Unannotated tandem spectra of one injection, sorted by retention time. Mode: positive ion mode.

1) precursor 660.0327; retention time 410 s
≤ 20 %: 102.0662 124.0799 146.0940 199.1246 243.1514 265.1645 658.3867
> 20 %: 133.0849 144.0761 155.0981 166.0904 177.1119 188.1028 210.1157 221.1383 232.1300 254.1424 660.0361

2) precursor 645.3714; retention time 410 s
≤ 20 %: 175.0954 199.1249 254.1417 276.1554
> 20 %: 102.0664 124.0794 133.0853 144.0764 146.0933 155.0986 166.0897 177.1119 188.1035 210.1160 221.1382 232.1287 265.1663 645.3629

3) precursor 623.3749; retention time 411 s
≤ 20 %: 144.0771 183.0788 243.1525 261.1611 265.1637 275.1719 492.8185
> 20 %: 102.0667 120.0800 124.0792 133.0852 146.0934 155.0976 177.1115 221.1374 233.1641 388.2551 492.3154

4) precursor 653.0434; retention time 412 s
≤ 20 %: 117.0907 134.0886 144.0760 168.1069 188.1027 190.1188 287.1781 309.1918
> 20 %: 102.0664 124.0797 133.0850 146.0928 155.0989 177.1119 199.1245 221.1382 243.1514 265.1646

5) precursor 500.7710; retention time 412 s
≤ 20 %: 111.0716 131.0695 134.0879 144.0759 166.0899 168.1067 178.1156 190.1197 243.1508 265.1648
> 20 %: 102.0663 124.0797 133.0852 146.0929 155.0984 177.1118 199.1250 221.1382

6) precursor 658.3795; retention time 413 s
≤ 20 %: 243.1502
> 20 %: 102.0669 124.0796 133.0852 144.0763 146.0929 155.0974 166.0905 177.1123 188.1019 199.1250 210.1145 221.1381 232.1291 254.1429 261.1607 265.1652 392.2539

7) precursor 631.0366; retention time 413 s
≤ 20 %: 160.0419 166.0916 262.1621 309.1903
> 20 %: 102.0659 124.0799 133.0853 144.0751 146.0943 155.0983 177.1126 212.1339 221.1391 232.1289 243.1530 254.1424 261.1601 392.2556

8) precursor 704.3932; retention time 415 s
≤ 20 %: 102.0664 124.0794 146.0922 155.0988 199.1254 265.1653 276.1561
> 20 %: 133.0855 144.0762 166.0896 177.1120 188.1030 210.1159 221.1376 232.1289 254.1431 702.4109 704.3963

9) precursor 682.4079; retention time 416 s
≤ 20 %: 168.1069 188.1032 190.1210 287.1764 326.2433 392.2542 439.3267 453.3413
> 20 %: 102.0661 124.0802 133.0856 146.0931 155.0983 177.1120 199.1255 221.1380 243.1514 265.1648

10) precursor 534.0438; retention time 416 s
≤ 20 %: 144.0763 166.0902 168.1072 188.1034 190.1204 210.1165 232.1296 243.1513 265.1644 534.0471
> 20 %: 102.0663 124.0799 133.0853 146.0932 155.0984 177.1121 199.1251 221.1386

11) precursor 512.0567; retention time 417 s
≤ 20 %: 117.0904 131.0709 144.0759 168.1065 190.1191 212.1350 232.1290 243.1507 265.1640 309.1908
> 20 %: 102.0660 124.0798 133.0853 146.0937 155.0989 177.1120 199.1249 221.1383

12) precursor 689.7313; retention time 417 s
≤ 20 %: 103.0383 117.0896 124.0804 210.1164 232.1308 265.1636 287.1708 686.4296
> 20 %: 102.0660 133.0855 155.0974 166.0903 177.1123 188.1035 199.1250 221.1395 254.1416 689.7233

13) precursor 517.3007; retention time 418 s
≤ 20 %: 131.0702 144.0752 166.0897 188.1024 210.1159 254.1415 265.1648 287.1281 457.1960
> 20 %: 102.0661 124.0802 133.0849 146.0927 155.0986 168.1068 177.1123 199.1265 221.1374

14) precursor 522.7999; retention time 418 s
≤ 20 %: 117.0899 131.0693 134.0883 144.0756 168.1083 175.0956 188.1053 190.1203 243.1510 265.1644
> 20 %: 102.0664 124.0799 133.0850 146.0933 155.0984 177.1122 199.1250 221.1380

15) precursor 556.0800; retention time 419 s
≤ 20 %: 117.0902 144.0763 166.0903 168.1070 188.1034 190.1201 210.1163 232.1296 243.1515 265.1648
> 20 %: 102.0662 124.0796 133.0852 146.0932 155.0984 177.1122 199.1254 221.1387

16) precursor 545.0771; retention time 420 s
≤ 20 %: 117.0910 131.0692 166.0905 168.1065 188.1035 190.1203 243.1514 265.1644 279.8402 309.1914
> 20 %: 102.0663 124.0798 133.0851 146.0932 155.0985 177.1118 199.1250 221.1384

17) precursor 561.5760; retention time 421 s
≤ 20 %: 117.0900 168.1070 190.1199 210.1163 232.1293 243.1512 265.1641
> 20 %: 102.0663 124.0798 133.0852 144.0762 146.0935 155.0983 166.0903 177.1120 188.1032 199.1254 221.1387

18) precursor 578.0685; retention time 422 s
≤ 20 %: 117.0899 144.0760 166.0897 168.1072 188.1029 190.1199 210.1160 243.1512 265.1645 578.0711
> 20 %: 102.0664 124.0799 133.0852 146.0931 155.0984 177.1121 199.1250 221.1379

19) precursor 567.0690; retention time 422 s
≤ 20 %: 117.0898 144.0761 166.0896 168.1069 188.1034 190.1199 243.1518 265.1640 309.1903 565.3684
> 20 %: 102.0662 124.0798 133.0853 146.0930 155.0984 177.1121 199.1250 221.1382

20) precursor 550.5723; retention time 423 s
≤ 20 %: 117.0896 144.0755 166.0908 188.1023 190.1178 199.1243 210.1166 243.1511 265.1668 309.1917
> 20 %: 102.0659 124.0796 133.0855 146.0929 155.0986 168.1065 177.1119 221.1380

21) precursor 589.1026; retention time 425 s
≤ 20 %: 131.0698 144.0762 166.0897 168.1070 188.1026 190.1207 232.1300 243.1511 265.1646 309.1906
> 20 %: 102.0661 124.0798 133.0852 146.0930 155.0983 177.1120 199.1254 221.1382

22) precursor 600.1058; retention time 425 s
≤ 20 %: 117.0897 144.0762 166.0900 168.1070 188.1029 190.1200 210.1162 232.1293 243.1515 265.1645
> 20 %: 102.0662 124.0798 133.0853 146.0931 155.0984 177.1121 199.1251 221.1379

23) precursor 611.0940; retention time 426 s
≤ 20 %: 144.0762 166.0899 168.1066 188.1032 210.1163 232.1295 243.1511 254.1426 265.1648 611.0915
> 20 %: 102.0663 124.0797 133.0852 146.0932 155.0983 177.1121 199.1254 221.1384

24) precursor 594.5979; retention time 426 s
≤ 20 %: 144.0765 188.1026 190.1201 210.1163 232.1302 243.1515 309.1923
> 20 %: 102.0665 124.0797 133.0852 146.0928 155.0983 166.0896 168.1066 177.1122 199.1252 221.1385 265.1646

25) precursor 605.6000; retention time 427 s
≤ 20 %: 168.1070 190.1200 210.1166 232.1303 243.1514 254.1420 265.1643
> 20 %: 102.0660 124.0797 133.0852 144.0763 146.0932 155.0982 166.0900 177.1121 188.1029 199.1250 221.1381

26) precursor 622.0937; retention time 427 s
≤ 20 %: 117.0898 144.0762 166.0902 168.1070 188.1031 190.1200 232.1295 243.1513 265.1650 622.0995
> 20 %: 102.0662 124.0797 133.0852 146.0930 155.0984 177.1121 199.1251 221.1387

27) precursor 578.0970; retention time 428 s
≤ 20 %: 117.0899 131.0699 144.0763 166.0915 175.0962 188.1022 190.1207 243.1530 265.1646 303.1010
> 20 %: 102.0662 124.0799 133.0849 146.0929 155.0978 177.1126 199.1246 221.1379

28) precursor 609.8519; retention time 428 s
≤ 20 %: 117.0902 134.0887 144.0761 166.0901 168.1065 188.1026 190.1201 265.1642 309.1909
> 20 %: 102.0663 124.0800 133.0854 146.0935 155.0984 177.1123 199.1255 221.1385 243.1519

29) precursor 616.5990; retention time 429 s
≤ 20 %: 117.0906 166.0898 168.1073 210.1167 232.1289 254.1421 265.1637
> 20 %: 102.0665 124.0802 133.0851 144.0764 146.0933 155.0987 177.1117 188.1030 199.1247 221.1387 243.1512

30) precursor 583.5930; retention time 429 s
≤ 20 %: 117.0895 166.0914 190.1201 210.1170 232.1340 265.1678 304.1025
> 20 %: 102.0664 124.0800 133.0853 144.0763 146.0931 155.0991 168.1066 177.1122 199.1230 221.1392 303.0991

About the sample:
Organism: Photorhabdus or Xenorhabdus
Instrument: impact
Preparation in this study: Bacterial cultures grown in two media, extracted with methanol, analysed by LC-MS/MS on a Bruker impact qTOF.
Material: bacterial culture extract
Method: Bruker impact qTOF LC-MS/MS
Extract: methanol
Title: PhotoXeno Thai screen
Tags: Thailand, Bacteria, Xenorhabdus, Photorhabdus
